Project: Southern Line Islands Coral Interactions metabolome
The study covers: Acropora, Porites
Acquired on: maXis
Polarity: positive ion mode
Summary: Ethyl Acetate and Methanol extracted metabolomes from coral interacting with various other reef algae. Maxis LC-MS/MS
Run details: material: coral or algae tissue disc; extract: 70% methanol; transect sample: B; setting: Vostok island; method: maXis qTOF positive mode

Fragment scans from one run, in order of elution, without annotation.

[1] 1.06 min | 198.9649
95.0585 28
110.0444 26
114.9502 32
116.9314 28
134.9325 28
134.9533 26
138.9561 100
156.9600 99
174.9690 75
175.9694 30

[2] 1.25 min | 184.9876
91.0519 44
96.9405 41
97.9681 35
98.9616 100
101.9619 37
120.9529 33
126.9671 67
127.9642 33
138.9598 41
156.9566 37

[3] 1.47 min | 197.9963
106.9924 31
116.9454 33
120.9549 28
135.9539 30
138.9501 48
148.9617 28
156.9612 100
158.9761 45
174.9733 71
177.0058 33

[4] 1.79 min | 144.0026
115.0523 33
115.9657 11
117.0528 36
124.9533 40
124.9755 100
128.0447 30
142.0616 34

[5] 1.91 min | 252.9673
112.0872 29
167.9104 28
174.9804 31
180.9181 35
198.9305 74
200.9167 31
216.9389 40
234.9484 100
235.9502 28
236.9495 29

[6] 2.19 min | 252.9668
116.9756 29
169.9855 24
179.9093 23
198.8913 25
198.9315 24
209.9602 24
214.9150 24
216.9381 100
234.9503 62
242.9107 23

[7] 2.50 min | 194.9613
54.9589 33
110.0569 44
110.9503 35
116.9347 42
134.9473 34
135.9400 36
138.9480 60
145.9791 37
156.9599 73
174.9701 100

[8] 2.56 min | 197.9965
113.9451 31
122.9503 81
137.9640 34
138.9492 58
150.9724 36
152.9549 31
154.0276 32
156.9602 100
157.9590 31
174.9732 75

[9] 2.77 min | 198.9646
106.9882 36
114.9544 47
115.0483 35
122.9491 41
134.9370 40
138.9516 100
156.9623 74
160.9915 42
174.9700 87
175.9719 37

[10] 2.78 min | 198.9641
96.9718 30
120.9526 34
131.0445 31
136.9492 42
138.9521 44
156.9592 100
158.9659 35
174.9698 53
175.9775 32
176.9796 56

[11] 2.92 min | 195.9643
116.9286 14
120.9548 20
138.0414 20
138.9496 100
139.9478 19
156.9630 71
157.9604 20
168.0733 30
170.9549 18
174.9703 31

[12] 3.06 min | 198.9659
101.9557 46
120.9505 31
122.9483 34
136.9305 32
140.9548 76
141.9506 35
156.9596 68
156.9776 43
158.9676 98
174.9741 100
